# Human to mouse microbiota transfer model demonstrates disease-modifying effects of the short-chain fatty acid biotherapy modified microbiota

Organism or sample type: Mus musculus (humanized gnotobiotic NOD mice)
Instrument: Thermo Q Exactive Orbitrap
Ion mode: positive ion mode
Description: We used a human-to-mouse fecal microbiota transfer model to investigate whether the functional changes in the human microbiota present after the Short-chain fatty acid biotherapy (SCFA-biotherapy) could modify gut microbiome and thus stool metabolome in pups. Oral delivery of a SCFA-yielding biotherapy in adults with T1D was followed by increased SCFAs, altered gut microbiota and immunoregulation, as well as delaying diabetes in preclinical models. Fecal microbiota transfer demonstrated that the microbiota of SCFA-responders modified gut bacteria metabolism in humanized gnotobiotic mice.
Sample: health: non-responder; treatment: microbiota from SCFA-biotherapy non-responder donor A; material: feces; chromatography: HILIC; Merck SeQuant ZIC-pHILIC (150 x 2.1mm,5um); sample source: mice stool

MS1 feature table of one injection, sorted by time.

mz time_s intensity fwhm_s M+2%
432.2147 639 1.2e6 5 -
372.0752 639 1.2e6 12 -
164.0922 640 6.3e6 20 -
141.0547 640 4.3e6 14 -
246.1452 640 4.0e6 18 -
152.0710 640 2.3e6 19 -
163.0481 640 1.9e6 13 -
336.1286 640 1.2e6 22 -
233.1005 641 2.2e6 15 -
224.1286 641 2.2e6 19 -
250.1439 641 1.7e6 18 -
314.1596 641 4.7e6 77 -
211.1181 641 2.4e6 14 -
206.0665 641 2.1e6 24 -
390.2029 641 1.2e6 5 -
141.0867 642 4.5e6 4 -
316.1519 642 2.2e6 11 -
208.0271 642 2.1e6 5 -
280.0928 642 1.3e6 16 -
349.1791 642 1.3e6 23 -
217.0985 643 2.8e6 14 -
188.1287 643 2.1e6 33 -
202.0540 643 1.3e6 11 -
401.1670 643 1.2e6 8 -
194.1029 644 3.6e6 17 -
189.0875 644 3.5e6 23 -
862.4520 644 2.5e6 4 -
310.1280 644 2.0e6 24 -
389.2396 644 1.6e6 22 -
397.1618 644 1.5e6 56 -
294.1337 644 1.5e6 18 -
194.1180 644 1.3e6 16 -
186.1131 645 5.6e6 16 -
329.1336 645 4.5e6 18 -
222.1342 645 4.0e6 16 -
146.0717 645 2.5e6 29 -
291.1556 645 2.3e6 41 -
208.1180 645 1.7e6 20 -
356.1470 645 1.5e6 6 -
300.1201 646 4.8e6 20 -
350.1611 646 1.6e6 16 -
341.1839 646 1.6e6 16 -
351.1553 646 1.4e6 34 -
333.1153 646 1.2e6 17 -
211.0699 646 1.2e6 11 -
220.1085 648 5.4e6 14 -
300.1439 648 4.9e6 41 -
184.0973 648 3.8e6 21 -
361.1683 648 3.0e6 24 -
134.0603 648 1.8e6 14 -
392.1551 648 1.6e6 19 -
363.1558 648 1.6e6 14 -
417.2005 648 1.4e6 36 -
167.0820 649 6.0e6 13 -
333.1330 649 2.6e6 14 -
200.1031 649 1.9e6 15 -
310.1505 649 1.8e6 15 -
187.0585 649 1.6e6 22 -
862.9528 649 1.2e6 8 -
373.1600 650 4.0e6 35 -
234.0878 650 3.2e6 13 -
365.2188 650 1.6e6 24 -
272.1252 651 3.8e6 39 -
214.0716 651 3.7e6 18 -
221.0926 651 2.9e6 33 -
219.1062 651 1.9e6 36 -
298.0911 651 1.7e6 25 -
508.1434 651 1.7e6 16 -
250.0935 651 1.7e6 55 -
415.1148 651 1.6e6 10 -
165.0763 651 1.5e6 11 -
126.0664 651 1.4e6 10 -
232.0819 651 1.4e6 67 -
144.0447 651 1.4e6 9 -
148.0393 651 1.4e6 8 -
453.2350 651 2.9e6 14 -
271.0813 651 2.9e6 24 -
498.1244 651 2.1e6 10 -
290.0869 651 1.9e6 19 -
225.0983 651 1.8e6 21 -
138.0436 651 1.6e6 11 -
252.1597 651 1.4e6 12 -
385.1612 651 1.4e6 60 -
354.1180 651 1.3e6 21 -
288.1435 652 5.3e6 23 -
208.0405 652 3.6e6 14 -
324.1109 652 3.0e6 16 -
214.1190 652 2.8e6 19 -
252.0248 652 2.3e6 17 -
217.1077 652 2.2e6 33 -
379.1813 652 2.0e6 32 -
349.1516 652 1.7e6 11 -
326.1726 652 1.5e6 12 -
738.8943 652 1.3e6 12 -
368.1331 652 1.3e6 27 -
339.1548 653 6.2e6 27 -
227.1282 653 5.7e6 10 -
244.1296 653 5.0e6 63 -
184.1086 653 4.3e6 14 -
175.0794 653 2.8e6 13 -
208.0229 653 2.7e6 6 -
332.1824 653 2.4e6 31 -
266.1604 653 1.5e6 19 -
280.1658 653 1.5e6 16 -
243.0869 654 5.3e6 31 -
202.1191 654 4.4e6 33 -
257.1245 654 2.7e6 24 -
208.0772 654 2.3e6 14 -
158.0929 654 1.2e6 14 -
249.1092 654 1.2e6 9 -
266.0890 655 3.1e6 23 -
198.0876 655 2.9e6 15 -
344.1332 655 2.2e6 35 -
248.1496 655 2.1e6 15 -
302.0923 655 1.3e6 10 -
253.0700 655 1.2e6 34 -
334.1764 656 3.7e6 15 -
565.1562 656 2.9e6 25 -
244.1548 656 2.3e6 16 -
308.1233 656 2.3e6 11 -
299.1603 656 2.1e6 35 -
383.1818 656 1.7e6 40 -
406.1711 656 1.5e6 34 -
279.1283 656 1.4e6 8 -
295.1426 657 5.5e6 14 -
342.1557 657 4.0e6 27 -
222.0877 657 3.5e6 14 -
382.1626 657 1.9e6 12 -
169.0694 657 1.4e6 10 -
260.1028 657 1.2e6 15 -
414.1391 657 1.2e6 71 -
214.1080 658 4.8e6 25 -
312.1575 658 3.6e6 15 -
142.0503 658 1.9e6 15 -
400.1795 658 1.9e6 26 -
237.1350 658 1.7e6 22 -
421.1592 658 1.3e6 33 -
295.1656 659 4.4e6 19 -
133.1056 659 3.4e6 18 -
305.1502 659 2.6e6 16 -
231.1066 659 1.2e6 14 -
359.1449 660 2.4e6 24 -
199.0803 660 3.0e6 16 -
241.1297 660 1.4e6 16 -
384.1874 660 1.4e6 25 -
289.0922 661 3.7e6 73 -
265.1052 661 2.8e6 15 -
148.0608 661 2.3e6 13 -
277.1548 661 1.3e6 15 -
200.1289 661 1.2e6 27 -
399.1759 662 5.3e6 24 -
225.1126 662 3.4e6 14 -
297.1813 662 3.3e6 15 -
389.2033 662 1.8e6 37 -
368.1710 662 1.6e6 15 -
416.2876 662 1.5e6 24 -
334.1503 662 1.4e6 23 -
175.0721 662 1.3e6 9 -
422.1653 662 1.2e6 6 -
210.0767 663 5.7e6 36 -
375.1917 663 5.4e6 19 -
243.1231 663 4.7e6 15 -
227.1143 663 2.6e6 19 -
179.1071 663 1.9e6 15 -
413.1532 663 1.7e6 17 -
213.0873 664 4.7e6 16 -
326.1452 664 4.7e6 36 -
228.0985 664 3.1e6 20 -
171.1133 664 2.4e6 18 -
255.1458 664 1.9e6 20 -
242.1392 664 1.4e6 17 -
211.1066 665 3.1e6 19 -
412.1465 665 2.7e6 55 -
386.1443 665 1.3e6 29 -
119.0898 666 3.5e6 20 -
196.0612 666 3.3e6 43 -
174.1241 666 3.1e6 14 -
192.1238 666 2.1e6 28 -
147.0768 666 1.5e6 15 -
278.0892 667 4.1e6 15 -
327.1535 667 4.0e6 19 -
183.0749 667 2.3e6 17 -
382.1980 667 1.4e6 31 -
176.0923 668 6.4e6 19 -
236.0672 668 2.2e6 15 -
371.1826 668 1.7e6 60 -
238.0823 668 1.5e6 18 -
320.1339 668 1.4e6 44 -
185.0755 668 1.3e6 18 -
332.1506 669 3.5e6 25 -
282.1087 669 1.9e6 42 -
382.1697 669 1.2e6 15 -
129.0661 669 1.2e6 15 -
223.0950 669 1.2e6 13 -
187.0720 670 3.2e6 16 -
231.0867 670 1.8e6 26 -
316.1523 670 1.6e6 18 -
292.1658 670 1.5e6 15 -
289.1665 670 1.4e6 10 -
328.1014 670 1.2e6 34 -
214.0915 670 1.2e6 25 -
202.1081 670 5.9e6 55 -
322.1502 670 2.8e6 23 -
350.1431 670 2.0e6 40 -
278.1500 670 1.9e6 22 -
353.1345 670 1.7e6 13 -
237.0962 670 1.4e6 19 -
415.1715 670 1.3e6 8 -
411.1868 670 1.2e6 16 -
204.0332 671 6.2e6 15 -
334.0924 671 2.9e6 17 -
176.1286 671 2.2e6 15 -
214.0823 671 1.8e6 15 -
227.0532 671 1.7e6 16 -
288.0884 671 1.4e6 27 -
203.1397 671 1.3e6 33 -
273.1080 672 3.7e6 24 -
266.1601 672 1.8e6 15 -
265.1554 673 3.7e6 15 -
346.1485 673 2.8e6 25 -
202.0715 673 1.6e6 26 -
245.1863 673 1.6e6 17 -
298.1145 674 2.1e6 22 -
238.1292 674 2.0e6 20 -
285.1445 674 2.0e6 88 -
387.1862 674 1.4e6 18 -
195.1135 675 5.2e6 15 -
236.1285 675 5.2e6 13 -
128.0709 675 4.5e6 36 -
398.2288 675 2.0e6 16 -
190.0716 675 1.6e6 24 -
335.1609 675 1.2e6 25 -
165.1027 676 2.7e6 15 -
321.0757 676 1.6e6 16 -
254.1241 676 1.5e6 31 -
333.1550 677 2.0e6 19 -
340.1239 677 1.9e6 23 -
364.1596 677 1.6e6 36 -
240.1090 677 1.6e6 31 -
430.1580 677 1.5e6 38 -
206.1392 677 1.4e6 15 -
112.0508 677 1.2e6 10 -
322.1294 677 1.2e6 29 -
281.1622 677 1.2e6 14 -
351.2030 677 1.2e6 19 -
158.0928 678 3.7e6 15 -
341.1700 678 2.9e6 33 -
267.0979 678 1.8e6 22 -
358.1496 678 1.3e6 29 -
356.1339 678 1.3e6 51 -
343.1986 679 2.5e6 20 -
271.1288 680 3.6e6 54 -
291.1074 680 2.4e6 35 -
245.1614 680 2.4e6 17 -
389.2515 680 2.0e6 18 -
182.0933 680 1.6e6 16 -
295.1849 680 1.5e6 22 -
357.2113 680 1.3e6 22 -
352.1867 680 1.4e6 28 -
312.1444 680 1.3e6 35 -
284.1493 680 1.3e6 43 -
332.1326 681 1.5e6 50 -
255.0864 681 1.2e6 23 -
359.2408 682 4.9e6 25 -
156.0725 682 3.7e6 13 -
256.1300 682 3.7e6 35 -
356.7094 682 3.2e6 18 -
104.0530 682 2.9e6 15 -
201.0764 682 2.0e6 25 -
401.1931 682 1.5e6 24 -
385.2560 682 1.5e6 27 -
351.1551 682 1.2e6 39 -
246.0974 683 5.8e6 74 -
357.1645 683 3.7e6 25 -
367.1498 683 2.7e6 35 -
296.0742 683 2.5e6 16 -
175.1163 683 2.4e6 16 -
314.1729 683 2.1e6 16 -
198.0878 684 3.3e6 16 -
264.0868 684 2.4e6 15 -
243.0979 684 2.2e6 32 -
336.1924 684 1.5e6 27 -
180.1243 684 1.4e6 12 -
181.0977 684 1.2e6 11 -
361.2450 685 3.9e6 35 -
303.1383 685 3.7e6 23 -
182.1027 685 2.4e6 12 -
264.1450 685 1.3e6 23 -
193.1323 685 1.2e6 17 -
434.1659 686 2.9e6 68 -
241.1070 686 1.7e6 39 -
310.0915 686 1.4e6 86 -
433.1823 686 1.4e6 15 -
396.1291 686 1.3e6 74 -
380.1551 686 1.2e6 68 -
410.1313 687 5.1e6 15 -
277.1184 687 4.5e6 19 -
227.1396 687 3.3e6 16 -
375.2238 687 2.4e6 19 -
203.0922 687 1.6e6 15 -
344.0924 687 1.5e6 15 -
307.1026 687 1.5e6 35 -
252.1233 687 1.4e6 26 -
210.1129 687 1.2e6 25 -
157.0612 688 2.4e6 15 -
331.0998 688 2.4e6 42 -
251.1397 688 2.2e6 18 -
371.1598 688 2.0e6 17 -
263.0896 688 1.3e6 14 -
286.1422 689 3.3e6 21 -
186.0879 689 2.6e6 18 -
277.1397 689 2.5e6 54 -
138.0553 689 2.1e6 27 -
249.1242 689 2.0e6 15 -
175.0798 689 1.7e6 16 -
588.3361 689 1.4e6 14 -
178.1080 690 2.7e6 41 -
180.0857 690 2.0e6 15 -
221.1136 690 1.4e6 33 -
452.1767 690 1.2e6 64 -
283.1285 690 4.9e6 26 -
134.0715 690 1.4e6 14 -
351.1305 690 1.2e6 15 -
219.0870 691 4.2e6 18 -
276.1437 691 3.9e6 18 -
188.0564 691 1.8e6 17 -
245.0636 691 1.3e6 24 -
142.0867 691 1.2e6 29 -
285.1573 692 1.9e6 15 -
231.1343 692 1.7e6 19 -
342.7062 692 1.6e6 16 -
241.0821 692 1.3e6 72 -
313.1384 693 3.2e6 38 -
315.1182 693 2.9e6 18 -
391.1873 693 1.9e6 13 -
329.1713 693 1.6e6 60 -
204.1349 694 5.0e6 17 -
355.1629 694 1.4e6 36 -
419.1668 694 1.2e6 10 -
176.1286 695 3.0e6 15 -
262.1488 695 1.5e6 17 -
293.1137 696 3.5e6 30 -
211.1063 696 3.5e6 15 -
270.1197 696 2.4e6 21 -
362.1439 696 1.6e6 40 -
456.1485 696 1.2e6 19 -
320.1633 698 3.6e6 17 -
225.0873 698 2.7e6 25 -
140.0821 698 2.6e6 14 -
465.2715 698 1.6e6 19 -
199.0801 699 3.7e6 14 -
230.0723 699 2.0e6 15 -
375.1402 699 1.7e6 20 -
217.0693 699 1.6e6 18 -
369.1659 699 1.4e6 30 -
238.1443 699 1.3e6 18 -
334.1499 699 1.3e6 29 -
244.0799 700 4.1e6 18 -
207.0870 700 3.3e6 24 -
275.0749 700 3.2e6 20 -
417.1968 700 1.7e6 25 -
385.1721 700 1.7e6 33 -
148.0972 700 5.3e6 36 -
240.1235 700 3.8e6 19 -
171.0657 700 2.3e6 17 -
239.0897 700 1.2e6 33 -
197.0927 701 4.2e6 24 -
357.2501 701 2.8e6 25 -
243.1344 701 2.6e6 23 -
153.0550 701 2.1e6 25 -
470.1880 701 1.9e6 25 -
191.1289 701 1.8e6 15 -
254.1505 701 1.4e6 18 -
172.0973 701 1.2e6 48 -
169.0976 701 1.2e6 16 -
222.0979 702 5.2e6 69 -
316.1377 702 4.2e6 29 -
127.0392 702 2.8e6 31 -
265.1301 702 1.7e6 8 -
329.1347 702 1.3e6 43 -
414.2021 703 2.6e6 17 -
382.1703 703 2.2e6 22 -
194.1181 703 1.8e6 21 -
180.1025 703 1.2e6 12 -
214.1080 704 3.6e6 23 -
380.1953 704 1.7e6 25 -
413.1931 704 1.5e6 17 -
190.0798 704 1.4e6 24 -
330.1159 705 4.4e6 60 -
341.1333 705 2.0e6 33 -
327.1321 705 1.2e6 14 -
337.1234 706 2.0e6 13 -
404.1540 706 1.7e6 40 -
339.1189 706 1.2e6 15 -
409.1725 706 1.2e6 19 -
418.2299 707 1.7e6 24 -
379.1986 708 3.8e6 17 -
213.0875 708 2.7e6 16 -
227.1143 708 2.6e6 19 -
214.1192 708 1.8e6 13 -
